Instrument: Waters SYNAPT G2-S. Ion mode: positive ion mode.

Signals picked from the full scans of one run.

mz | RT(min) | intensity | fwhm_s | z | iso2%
256.263 | 18.61 | 6.6e3 | 55 | - | -
508.445 | 18.61 | 6.1e3 | 44 | - | -
798.666 | 18.61 | 5.9e3 | 44 | - | -
590.523 | 18.61 | 5.9e3 | 44 | - | -
874.732 | 18.76 | 6.5e3 | 55 | - | -
758.222 | 18.76 | 6.2e3 | 38 | - | -
896.769 | 18.76 | 6.1e3 | 41 | - | -
599.503 | 18.81 | 6.2e3 | 41 | - | -
366.373 | 18.89 | 6.1e3 | 32 | - | -
268.263 | 18.89 | 5.8e3 | 40 | - | -
503.326 | 18.89 | 5.5e3 | 26 | - | -
303.305 | 18.94 | 6.5e3 | 47 | - | -
837.694 | 18.94 | 6.5e3 | 41 | - | -
788.681 | 18.94 | 6.1e3 | 47 | - | -
706.502 | 18.94 | 5.7e3 | 20 | - | -
941.793 | 18.94 | 5.2e3 | 29 | - | -
593.943 | 18.99 | 6.1e3 | 40 | - | -
877.726 | 18.99 | 6.0e3 | 38 | - | -
388.394 | 18.99 | 5.9e3 | 46 | - | -
804.654 | 18.99 | 5.7e3 | 40 | - | -
409.382 | 18.99 | 5.4e3 | 15 | - | -
919.714 | 18.99 | 5.3e3 | 32 | - | -
621.440 | 18.99 | 5.2e3 | 32 | - | -
905.684 | 19.04 | 5.8e3 | 46 | - | -
279.159 | 19.04 | 5.2e3 | 35 | - | -
1141.868 | 19.09 | 5.9e3 | 21 | - | -
560.328 | 19.09 | 5.4e3 | 38 | - | -
273.258 | 19.09 | 5.3e3 | 26 | - | -
589.482 | 19.09 | 4.9e3 | 15 | - | -
312.168 | 19.14 | 5.6e3 | 29 | - | -
577.415 | 19.19 | 6.2e3 | 55 | - | -
579.427 | 19.19 | 5.8e3 | 46 | - | -
682.497 | 19.24 | 6.5e3 | 58 | - | -
893.699 | 19.24 | 6.2e3 | 43 | - | -
104.107 | 19.24 | 6.1e3 | 38 | - | -
802.640 | 19.24 | 6.0e3 | 40 | - | -
726.522 | 19.24 | 6.0e3 | 20 | - | -
922.734 | 19.24 | 6.0e3 | 29 | - | -
118.123 | 19.24 | 5.5e3 | 35 | - | -
911.745 | 19.24 | 5.5e3 | 43 | - | -
667.412 | 19.29 | 5.9e3 | 20 | - | -
840.656 | 19.29 | 5.4e3 | 17 | - | -
409.182 | 19.37 | 5.7e3 | 23 | - | -
665.418 | 19.42 | 6.2e3 | 12 | 2 | -
166.134 | 19.42 | 6.0e3 | 18 | - | -
606.383 | 19.42 | 5.1e3 | 12 | - | -
687.432 | 19.42 | 4.9e3 | 15 | 2 | -
709.445 | 19.42 | 3.5e3 | 15 | - | -
628.396 | 19.42 | 3.5e3 | 12 | - | -
475.827 | 19.47 | 3.3e3 | 18 | - | -
